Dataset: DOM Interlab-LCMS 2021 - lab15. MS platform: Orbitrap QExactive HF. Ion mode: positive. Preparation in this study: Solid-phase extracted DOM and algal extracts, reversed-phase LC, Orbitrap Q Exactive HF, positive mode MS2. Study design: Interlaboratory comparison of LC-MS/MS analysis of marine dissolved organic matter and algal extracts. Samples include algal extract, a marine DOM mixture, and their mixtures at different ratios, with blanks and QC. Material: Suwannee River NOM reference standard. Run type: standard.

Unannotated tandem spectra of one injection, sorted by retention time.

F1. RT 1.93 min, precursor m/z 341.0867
LARGE (over 30%) at m/z 241.0501, 267.0291, 267.0653, 269.0078, 295.0243, 303.3367, 313.0339, 323.0196, 323.0896, 323.1238.

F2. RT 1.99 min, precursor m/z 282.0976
LARGE (over 30%) at m/z 282.0967.
MEDIUM (5 to 30%) at m/z 218.0811, 218.9974, 236.0555, 236.0917, 264.0518, 264.0865, 264.1221.
SMALL (up to 5%) at m/z 190.0857, 194.0809.

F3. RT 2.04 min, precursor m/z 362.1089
LARGE (over 30%) at m/z 219.2389, 272.0542, 303.3260, 303.3463, 316.0835, 316.1182, 318.0630, 344.0409, 344.0750, 344.1134.

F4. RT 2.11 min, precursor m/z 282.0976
LARGE (over 30%) at m/z 264.0865, 282.0960.
MEDIUM (5 to 30%) at m/z 190.0870, 218.0812, 236.0914, 264.0508, 264.1217.
SMALL (up to 5%) at m/z 192.0647, 222.0752, 236.1271.

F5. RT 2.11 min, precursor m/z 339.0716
LARGE (over 30%) at m/z 285.0034, 321.0749, 321.1080, 339.0702.
MEDIUM (5 to 30%) at m/z 267.0296, 293.1143, 303.0990, 303.3320, 307.0927, 311.0196.

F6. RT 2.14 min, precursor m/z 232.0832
LARGE (over 30%) at m/z 232.0833.
MEDIUM (5 to 30%) at m/z 189.0647.
SMALL (up to 5%) at m/z 176.0710, 186.0556, 188.0707, 190.0724, 204.0379, 204.0659, 204.1019, 214.0496.

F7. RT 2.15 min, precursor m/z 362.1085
LARGE (over 30%) at m/z 288.0874, 298.0714, 303.3465, 316.0457, 316.0832, 316.1175, 326.0283, 344.0396, 344.0745, 344.1139.

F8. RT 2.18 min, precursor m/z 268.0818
LARGE (over 30%) at m/z 250.1073, 268.0810.
MEDIUM (5 to 30%) at m/z 204.0654, 204.1017, 208.0602, 222.0757, 222.1126, 250.0708.
SMALL (up to 5%) at m/z 194.0810, 240.0861.

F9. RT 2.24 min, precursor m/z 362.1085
LARGE (over 30%) at m/z 222.9799, 272.0918, 302.0673, 303.3396, 316.0515, 316.0820, 344.0406, 344.0756, 344.1127.
MEDIUM (5 to 30%) at m/z 272.0567.

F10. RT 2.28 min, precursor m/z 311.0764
LARGE (over 30%) at m/z 283.0236, 293.1131, 311.0736.
MEDIUM (5 to 30%) at m/z 211.0388, 239.0339, 255.0287, 265.0494, 283.0598, 293.0789, 303.3456.

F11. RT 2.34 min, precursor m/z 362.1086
LARGE (over 30%) at m/z 225.1516, 298.0722, 300.1233, 303.3422, 316.0810, 326.0291, 334.0922, 344.0402, 344.0779, 344.1132.

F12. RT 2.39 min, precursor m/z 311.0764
LARGE (over 30%) at m/z 293.1134, 311.0740.
MEDIUM (5 to 30%) at m/z 239.0343, 255.0289, 265.0505, 265.0700, 283.0233, 283.0598, 293.0797, 303.3453.

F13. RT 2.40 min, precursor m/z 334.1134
LARGE (over 30%) at m/z 228.0658, 244.0595, 244.0965, 288.0491, 288.0857, 288.1208, 303.3460, 316.0443, 316.0805, 316.1165.

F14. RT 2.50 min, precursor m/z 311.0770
LARGE (over 30%) at m/z 239.0339, 283.0240, 283.0595, 293.1138, 311.0744.
MEDIUM (5 to 30%) at m/z 219.0650, 255.0289, 265.0497, 267.0289, 303.3433.

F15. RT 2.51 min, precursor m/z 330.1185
LARGE (over 30%) at m/z 258.0747, 284.0555, 286.0705, 303.3370, 312.0524, 312.0882, 330.1167.
MEDIUM (5 to 30%) at m/z 268.0595, 284.0217, 302.0666.

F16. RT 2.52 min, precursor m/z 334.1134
LARGE (over 30%) at m/z 246.0755, 270.0757, 288.0502, 288.0860, 303.3305, 303.3474, 306.0968, 316.0451, 316.0816, 316.1176.

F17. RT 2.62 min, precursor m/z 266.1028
LARGE (over 30%) at m/z 266.1016.
MEDIUM (5 to 30%) at m/z 176.1066, 192.0650, 206.0808, 220.0598, 220.0969, 222.0756, 238.0705, 248.0550, 248.0916.

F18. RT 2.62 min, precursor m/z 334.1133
LARGE (over 30%) at m/z 224.1195, 270.1118, 274.0703, 288.0487, 288.0855, 303.3343, 306.0949, 316.0441, 316.0807, 316.1170.

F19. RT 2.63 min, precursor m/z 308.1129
LARGE (over 30%) at m/z 308.1122.
MEDIUM (5 to 30%) at m/z 262.0698, 262.1069, 264.1229, 290.0647, 290.1017.
SMALL (up to 5%) at m/z 218.0808, 234.0756, 272.0907, 290.1383.

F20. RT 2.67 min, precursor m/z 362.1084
LARGE (over 30%) at m/z 297.3480, 298.0697, 300.0505, 303.3284, 303.3496, 316.0454, 318.1330, 344.0418, 344.0772, 344.1131.

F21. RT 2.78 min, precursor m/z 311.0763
LARGE (over 30%) at m/z 283.0237, 311.0739.
MEDIUM (5 to 30%) at m/z 239.0341, 247.0719, 255.0286, 267.0286, 283.0600, 293.0782, 293.1142, 303.3285.

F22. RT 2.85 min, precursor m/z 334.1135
LARGE (over 30%) at m/z 216.0647, 260.0910, 274.0712, 288.0490, 288.0862, 306.0611, 306.0968, 316.0469, 316.0820, 316.1183.

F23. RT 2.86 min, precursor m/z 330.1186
LARGE (over 30%) at m/z 217.9822, 226.0601, 240.0651, 256.0975, 284.0559, 284.0912, 302.1022, 303.3370, 312.0875.
MEDIUM (5 to 30%) at m/z 63.9254.

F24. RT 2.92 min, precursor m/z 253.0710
LARGE (over 30%) at m/z 253.0688.
MEDIUM (5 to 30%) at m/z 193.0490, 197.0591, 207.0646, 208.9834, 225.0550, 225.0897, 235.0589, 235.0710, 235.1071.

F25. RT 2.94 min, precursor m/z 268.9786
LARGE (over 30%) at m/z 268.9785.
MEDIUM (5 to 30%) at m/z 241.0495.
SMALL (up to 5%) at m/z 197.0235, 197.0602, 213.0547, 223.0600, 223.0758, 241.0857, 251.0723, 251.1018.

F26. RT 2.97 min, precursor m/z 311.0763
LARGE (over 30%) at m/z 279.0979, 283.0230, 293.1141, 311.0743.
MEDIUM (5 to 30%) at m/z 239.0343, 261.0873, 265.0492, 283.0609, 293.0450, 303.3454.

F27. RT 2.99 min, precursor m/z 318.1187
LARGE (over 30%) at m/z 230.0808, 254.0803, 272.0556, 272.0914, 274.0708, 290.0666, 300.0511, 300.0869, 303.3263, 303.3473.

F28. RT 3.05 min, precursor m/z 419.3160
LARGE (over 30%) at m/z 131.0500, 263.0535, 303.3403, 327.0500, 331.0439, 365.9980, 391.0628, 401.0555, 401.0971, 401.1356.

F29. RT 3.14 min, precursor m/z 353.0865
LARGE (over 30%) at m/z 353.0819.
MEDIUM (5 to 30%) at m/z 219.1408, 303.3290, 303.3488, 307.0243, 307.0605, 307.0804, 325.0349, 335.0916, 335.1238.

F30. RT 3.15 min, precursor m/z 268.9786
LARGE (over 30%) at m/z 268.9785.
MEDIUM (5 to 30%) at m/z 241.0495.
SMALL (up to 5%) at m/z 197.0234, 197.0598, 213.0547, 223.0601, 223.0752, 225.0544, 241.0861, 251.1036.

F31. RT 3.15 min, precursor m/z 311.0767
LARGE (over 30%) at m/z 311.0744.
MEDIUM (5 to 30%) at m/z 218.9485, 239.0342, 265.0496, 265.0710, 283.0239, 283.0609, 293.0653, 293.1137, 303.3381.

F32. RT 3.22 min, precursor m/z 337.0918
LARGE (over 30%) at m/z 319.1291, 337.0903.
MEDIUM (5 to 30%) at m/z 239.0341, 265.0496, 291.0493, 291.1003, 309.0402, 319.0253, 319.0441, 319.0943.

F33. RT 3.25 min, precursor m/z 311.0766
LARGE (over 30%) at m/z 311.0742.
MEDIUM (5 to 30%) at m/z 219.1474, 239.0344, 247.0599, 265.0492, 283.0239, 283.0600, 283.0959, 293.1150, 303.3364.

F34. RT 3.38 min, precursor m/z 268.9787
LARGE (over 30%) at m/z 268.9784.
MEDIUM (5 to 30%) at m/z 241.0494.
SMALL (up to 5%) at m/z 197.0233, 213.0546, 227.0708, 241.0134, 241.0851, 251.0552, 251.0702, 251.1019.

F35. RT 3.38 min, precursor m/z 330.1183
LARGE (over 30%) at m/z 87.9717, 189.1298, 284.0544, 286.0704, 303.3288, 303.3446, 312.0133, 312.0513.
MEDIUM (5 to 30%) at m/z 66.0724, 312.1229.

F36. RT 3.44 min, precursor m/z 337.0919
LARGE (over 30%) at m/z 319.1292, 337.0905.
MEDIUM (5 to 30%) at m/z 203.0708, 219.8831, 231.0655, 245.0445, 291.0492, 291.1346, 303.3429, 319.0938.

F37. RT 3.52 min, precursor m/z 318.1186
LARGE (over 30%) at m/z 244.0970, 246.0760, 256.0607, 272.0538, 274.1069, 290.0666, 300.0511, 300.0884, 300.1239, 303.3323.

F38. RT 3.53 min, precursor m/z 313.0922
LARGE (over 30%) at m/z 241.0495, 257.0448, 267.0291, 267.0651, 269.0443, 285.0391, 285.0757, 295.0239, 303.3454, 313.0877.

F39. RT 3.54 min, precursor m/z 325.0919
LARGE (over 30%) at m/z 297.0392, 303.3373, 325.0900.
MEDIUM (5 to 30%) at m/z 219.1490, 225.0545, 251.0911, 279.0497, 281.0441, 307.0576, 307.1295.

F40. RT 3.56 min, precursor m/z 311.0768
LARGE (over 30%) at m/z 311.0741.
MEDIUM (5 to 30%) at m/z 221.0434, 239.0341, 265.0504, 265.0707, 279.0978, 283.0249, 283.0606, 293.0646, 293.1151.

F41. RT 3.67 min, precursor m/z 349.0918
LARGE (over 30%) at m/z 219.2144, 279.0290, 303.3266, 303.3477, 305.0454, 305.1143, 319.0937, 333.1110, 333.1454.
MEDIUM (5 to 30%) at m/z 259.0237.

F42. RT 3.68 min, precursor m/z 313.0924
LARGE (over 30%) at m/z 213.0549, 239.0336, 241.0493, 241.0859, 267.0289, 267.0653, 269.0446, 285.0394, 285.0757, 295.0235.

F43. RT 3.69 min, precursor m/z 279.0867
LARGE (over 30%) at m/z 187.0755, 191.0702, 219.0563, 233.0442, 233.0808, 233.0925, 247.1077, 261.0751, 261.0884, 261.1248.

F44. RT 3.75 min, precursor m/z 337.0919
LARGE (over 30%) at m/z 319.1286, 337.0903.
MEDIUM (5 to 30%) at m/z 217.0856, 263.0549, 265.0499, 291.0493, 291.0862, 291.1349, 309.0408, 319.0939.

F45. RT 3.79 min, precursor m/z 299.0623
LARGE (over 30%) at m/z 299.0617.
MEDIUM (5 to 30%) at m/z 283.0305.
SMALL (up to 5%) at m/z 227.0339, 227.0703, 243.0287, 253.0488, 253.0860, 271.0235, 271.0599, 281.0527.

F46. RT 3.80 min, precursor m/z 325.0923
LARGE (over 30%) at m/z 325.0879.
MEDIUM (5 to 30%) at m/z 253.0496, 279.0293, 281.0444, 297.0402, 297.0757, 303.3329, 307.0243, 307.0943, 307.1282.

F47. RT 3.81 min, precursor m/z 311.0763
LARGE (over 30%) at m/z 311.0741.
MEDIUM (5 to 30%) at m/z 239.0338, 255.0291, 265.0500, 265.0849, 267.0293, 279.0980, 283.0234, 283.0603, 293.1140.

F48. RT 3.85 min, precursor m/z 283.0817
LARGE (over 30%) at m/z 211.0391, 227.0338, 255.0286, 255.0645, 268.9788, 283.0790.
MEDIUM (5 to 30%) at m/z 218.9702, 237.0546, 237.0759, 255.1012.

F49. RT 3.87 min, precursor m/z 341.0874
LARGE (over 30%) at m/z 341.0855.
MEDIUM (5 to 30%) at m/z 91.0580, 267.0295, 269.0453, 295.0242, 295.0605, 303.3351, 313.0343, 313.0711, 323.0191.

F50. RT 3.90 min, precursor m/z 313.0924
LARGE (over 30%) at m/z 267.0288, 285.0391, 303.3332, 313.0887.
MEDIUM (5 to 30%) at m/z 241.0134, 241.0500, 257.0447, 267.0657, 285.0761, 295.0240.

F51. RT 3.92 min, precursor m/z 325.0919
LARGE (over 30%) at m/z 325.0898.
MEDIUM (5 to 30%) at m/z 253.0498, 269.0446, 279.0654, 279.0855, 297.0391, 303.3316, 307.0236, 307.0947, 307.1300.

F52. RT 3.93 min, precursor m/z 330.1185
LARGE (over 30%) at m/z 219.8445, 240.0649, 242.0803, 284.0555, 303.3295, 303.3511, 312.0497, 312.0878, 312.1235, 312.1423.

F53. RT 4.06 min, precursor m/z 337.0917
LARGE (over 30%) at m/z 319.1299, 337.0906.
MEDIUM (5 to 30%) at m/z 291.0491, 291.0845, 291.1006, 303.3302, 305.1128, 309.0399, 319.0587, 319.0956.

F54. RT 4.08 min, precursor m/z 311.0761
LARGE (over 30%) at m/z 265.1186, 293.1139, 311.0748.
MEDIUM (5 to 30%) at m/z 239.0339, 247.1080, 251.1037, 255.0292, 265.0503, 283.0237, 283.0594.

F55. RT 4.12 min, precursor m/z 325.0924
LARGE (over 30%) at m/z 325.0894.
MEDIUM (5 to 30%) at m/z 253.0495, 279.0291, 279.0653, 279.0859, 297.0383, 303.3354, 307.0235, 307.0972, 307.1292.

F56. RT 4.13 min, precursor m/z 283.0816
LARGE (over 30%) at m/z 255.0287, 255.0654, 268.9781, 283.0790.
MEDIUM (5 to 30%) at m/z 211.0388, 211.0753, 227.0339, 227.0702, 237.0754, 237.0909.

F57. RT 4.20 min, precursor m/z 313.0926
LARGE (over 30%) at m/z 239.0706, 241.0494, 267.0286, 267.0651, 269.0448, 285.0392, 285.0743, 313.0880.
MEDIUM (5 to 30%) at m/z 257.0445, 303.3300.

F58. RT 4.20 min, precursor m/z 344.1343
LARGE (over 30%) at m/z 102.0915, 282.0393, 282.0771, 298.0705, 300.0500, 300.0880, 303.3331, 326.0305, 326.0675, 326.1037.

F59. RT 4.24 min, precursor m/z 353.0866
LARGE (over 30%) at m/z 353.0823.
MEDIUM (5 to 30%) at m/z 247.0603, 303.3314, 307.0975, 325.0352, 325.0720, 335.0193, 335.0540, 335.0893, 335.1259.

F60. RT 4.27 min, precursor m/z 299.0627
LARGE (over 30%) at m/z 299.0617.
MEDIUM (5 to 30%) at m/z 271.0596, 283.0307.
SMALL (up to 5%) at m/z 225.0548, 227.0341, 227.0704, 253.0494, 253.0842, 271.0235, 281.0519.

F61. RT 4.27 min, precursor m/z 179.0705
LARGE (over 30%) at m/z 179.0708.
MEDIUM (5 to 30%) at m/z 105.0704, 123.0443, 133.0650, 133.1014, 137.0600, 151.0393, 151.0755, 161.0599, 161.0711.

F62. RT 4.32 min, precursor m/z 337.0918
LARGE (over 30%) at m/z 337.0904.
MEDIUM (5 to 30%) at m/z 219.8088, 265.0139, 275.1029, 291.0854, 291.1008, 303.3315, 309.0398, 319.0929, 319.1302.

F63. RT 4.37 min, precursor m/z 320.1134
LARGE (over 30%) at m/z 320.1122.
MEDIUM (5 to 30%) at m/z 222.0756, 274.0687, 274.1065, 292.1174, 302.0644, 302.1019.
SMALL (up to 5%) at m/z 246.0751, 260.0910, 302.1391.

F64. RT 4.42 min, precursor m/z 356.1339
LARGE (over 30%) at m/z 274.2361, 303.3318, 312.0512, 312.0880, 313.0805, 314.0652, 330.0610, 340.0462, 340.0828, 340.1200.

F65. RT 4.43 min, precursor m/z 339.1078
LARGE (over 30%) at m/z 267.0291, 293.0449, 293.0647, 293.0811, 303.3390, 311.0189, 311.0547, 321.0404, 321.1101, 321.1472.

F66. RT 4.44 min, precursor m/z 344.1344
LARGE (over 30%) at m/z 257.0799, 270.0755, 298.0711, 298.1056, 300.0865, 303.3438, 316.0456, 316.0811, 326.0310, 326.0671.

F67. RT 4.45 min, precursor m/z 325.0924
LARGE (over 30%) at m/z 325.0898.
MEDIUM (5 to 30%) at m/z 219.1171, 253.0494, 269.0443, 279.0658, 297.0395, 297.0757, 307.0236, 307.0976, 307.1293.

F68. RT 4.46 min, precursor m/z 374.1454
LARGE (over 30%) at m/z 230.0904, 268.0605, 282.0760, 303.3355, 328.0487, 328.0819, 346.1310, 356.0403, 356.0783, 356.1140.

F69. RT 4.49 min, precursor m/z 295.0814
LARGE (over 30%) at m/z 295.0800.
MEDIUM (5 to 30%) at m/z 203.0705, 223.0393, 241.0133, 249.0762, 249.1120, 267.0284, 267.0648, 277.1066, 277.1206.

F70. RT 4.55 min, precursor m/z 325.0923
LARGE (over 30%) at m/z 325.0897.
MEDIUM (5 to 30%) at m/z 269.0445, 279.0290, 279.0651, 281.0447, 297.0391, 303.3377, 307.0571, 307.0804, 307.1297.

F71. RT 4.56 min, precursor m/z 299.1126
LARGE (over 30%) at m/z 227.0340, 227.0704, 253.0489, 253.0844, 255.0293, 271.0240, 271.0597, 271.0955, 281.0464, 283.0307.

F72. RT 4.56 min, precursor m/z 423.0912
LARGE (over 30%) at m/z 405.1284, 423.0894.
MEDIUM (5 to 30%) at m/z 253.0495, 303.3424, 305.0440, 335.0548, 359.1133, 377.1336, 405.0209, 405.1625.

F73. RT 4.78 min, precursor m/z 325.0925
LARGE (over 30%) at m/z 325.0898.
MEDIUM (5 to 30%) at m/z 253.0496, 279.0650, 279.0862, 297.0392, 297.0760, 303.3373, 307.0247, 307.0606, 307.1305.

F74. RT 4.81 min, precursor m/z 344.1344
LARGE (over 30%) at m/z 219.0525, 298.0356, 298.0731, 298.1083, 300.0858, 303.3367, 316.0834, 326.0301, 326.0644, 326.1033.

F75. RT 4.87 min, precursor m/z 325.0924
LARGE (over 30%) at m/z 325.0900.
MEDIUM (5 to 30%) at m/z 253.0497, 269.0454, 279.0656, 279.0857, 297.0392, 303.3425, 307.0247, 307.0607, 307.1320.

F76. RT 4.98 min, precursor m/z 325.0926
LARGE (over 30%) at m/z 325.0888.
MEDIUM (5 to 30%) at m/z 253.0126, 253.0495, 279.0296, 279.0648, 279.0863, 281.0439, 297.0388, 297.0753, 307.1307.

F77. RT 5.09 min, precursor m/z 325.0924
LARGE (over 30%) at m/z 325.0886.
MEDIUM (5 to 30%) at m/z 253.0496, 269.0441, 279.0292, 279.0648, 279.1005, 297.0395, 297.0749, 307.0588, 307.0957.

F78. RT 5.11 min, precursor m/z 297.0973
LARGE (over 30%) at m/z 269.0446, 297.0951.
MEDIUM (5 to 30%) at m/z 225.0547, 241.0497, 251.0699, 251.0912, 251.1067, 269.0804, 279.0292, 279.1004.

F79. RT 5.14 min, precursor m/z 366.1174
LARGE (over 30%) at m/z 275.0900, 293.0435, 303.3371, 321.0399, 321.0743, 321.0957, 339.0488, 349.0329, 349.1027, 349.1411.

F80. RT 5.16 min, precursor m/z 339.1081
LARGE (over 30%) at m/z 339.1057.
MEDIUM (5 to 30%) at m/z 265.0861, 267.0289, 293.0439, 293.0818, 293.1169, 311.0539, 321.0407, 321.0735, 321.1105.

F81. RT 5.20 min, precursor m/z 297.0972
LARGE (over 30%) at m/z 225.0549, 269.0446, 269.0806, 297.0941.
MEDIUM (5 to 30%) at m/z 251.0335, 251.0692, 251.0914, 251.1068, 269.1169, 279.1007.

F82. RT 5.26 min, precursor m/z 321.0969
LARGE (over 30%) at m/z 321.0958.
MEDIUM (5 to 30%) at m/z 201.0911, 229.0859, 261.0756, 275.0539, 275.0913, 275.1054, 277.1549, 303.0986, 303.1377.

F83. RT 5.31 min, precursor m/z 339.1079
LARGE (over 30%) at m/z 339.1054.
MEDIUM (5 to 30%) at m/z 265.0490, 267.0286, 293.0450, 293.0810, 293.1012, 303.3425, 311.0196, 311.0547, 321.0397.

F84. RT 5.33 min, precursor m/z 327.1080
LARGE (over 30%) at m/z 225.0912, 253.0853, 255.0289, 281.0438, 281.0798, 281.1161, 299.0545, 303.3336, 309.0371, 309.1104.

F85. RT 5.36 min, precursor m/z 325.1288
LARGE (over 30%) at m/z 253.0492, 279.0656, 279.0852, 279.0994, 297.0388, 297.0739, 307.0231, 307.0597, 307.1310, 325.1252.

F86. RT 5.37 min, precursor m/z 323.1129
LARGE (over 30%) at m/z 323.1118.
MEDIUM (5 to 30%) at m/z 231.1013, 263.0912, 277.0698, 277.1044, 277.1201, 295.0237, 295.0596, 305.1146, 305.1528.

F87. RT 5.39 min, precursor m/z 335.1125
LARGE (over 30%) at m/z 335.1117.
MEDIUM (5 to 30%) at m/z 243.1015, 271.0948, 289.0680, 289.1036, 289.1206, 291.0981, 307.0621, 317.0651, 317.1136.

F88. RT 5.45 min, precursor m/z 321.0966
LARGE (over 30%) at m/z 321.0958.
MEDIUM (5 to 30%) at m/z 229.0862, 259.1439, 275.0547, 275.0894, 293.0455, 293.0807, 303.0851, 303.0991, 303.1347.

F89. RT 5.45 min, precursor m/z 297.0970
LARGE (over 30%) at m/z 251.1067, 269.0442, 269.0804, 297.0939.
MEDIUM (5 to 30%) at m/z 225.0550, 251.0703, 251.0912, 269.1169, 279.0645, 279.1015.

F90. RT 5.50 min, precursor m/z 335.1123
LARGE (over 30%) at m/z 335.1117.
MEDIUM (5 to 30%) at m/z 229.0860, 243.1012, 245.1164, 247.0966, 271.0954, 289.0708, 289.1039, 317.1005, 317.1152.

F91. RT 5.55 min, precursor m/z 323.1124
LARGE (over 30%) at m/z 323.1113.
MEDIUM (5 to 30%) at m/z 231.1020, 259.0964, 263.0911, 277.1067, 295.0233, 295.0599, 295.0958, 300.0623, 305.1012.

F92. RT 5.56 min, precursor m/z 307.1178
LARGE (over 30%) at m/z 307.1170.
MEDIUM (5 to 30%) at m/z 243.1018, 247.0966, 261.0397, 261.0757, 261.1103, 279.0656, 289.0704, 289.1064, 289.1223.

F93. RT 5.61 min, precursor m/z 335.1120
LARGE (over 30%) at m/z 335.1118.
MEDIUM (5 to 30%) at m/z 229.0860, 243.1017, 247.0966, 271.0952, 275.0893, 289.1064, 289.1194, 317.0780, 317.1142.

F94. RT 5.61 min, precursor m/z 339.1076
LARGE (over 30%) at m/z 339.1054.
MEDIUM (5 to 30%) at m/z 267.0650, 293.0446, 293.0807, 293.0984, 293.1179, 295.0604, 311.0540, 321.0400, 321.0953.

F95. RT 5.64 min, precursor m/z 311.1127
LARGE (over 30%) at m/z 283.0598, 311.1109.
MEDIUM (5 to 30%) at m/z 239.0340, 265.0493, 265.0851, 265.1225, 283.0238, 283.0952, 293.0440, 293.1176.

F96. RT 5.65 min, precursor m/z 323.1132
LARGE (over 30%) at m/z 323.1118.
MEDIUM (5 to 30%) at m/z 231.1022, 259.0964, 263.0913, 277.1069, 295.0604, 295.0976, 305.0649, 305.1017, 305.1167.

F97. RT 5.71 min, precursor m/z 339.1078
LARGE (over 30%) at m/z 339.1033.
MEDIUM (5 to 30%) at m/z 267.0285, 293.0447, 293.0805, 293.1177, 311.0536, 311.0884, 321.0395, 321.0942, 321.1099.

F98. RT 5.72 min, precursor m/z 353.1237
LARGE (over 30%) at m/z 353.1195.
MEDIUM (5 to 30%) at m/z 279.0656, 281.0450, 307.0599, 307.0997, 307.1320, 309.0399, 325.0345, 325.0683, 335.1273.

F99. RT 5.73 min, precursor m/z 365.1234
LARGE (over 30%) at m/z 365.1224.
MEDIUM (5 to 30%) at m/z 301.1045, 319.0605, 319.1179, 337.0345, 337.0706, 337.1070, 347.0749, 347.1122, 347.1266.

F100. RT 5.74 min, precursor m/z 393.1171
LARGE (over 30%) at m/z 393.1179.
MEDIUM (5 to 30%) at m/z 231.1015, 287.0909, 347.0741, 347.1131, 347.1500, 365.0290, 365.0652, 375.1082, 375.1537.
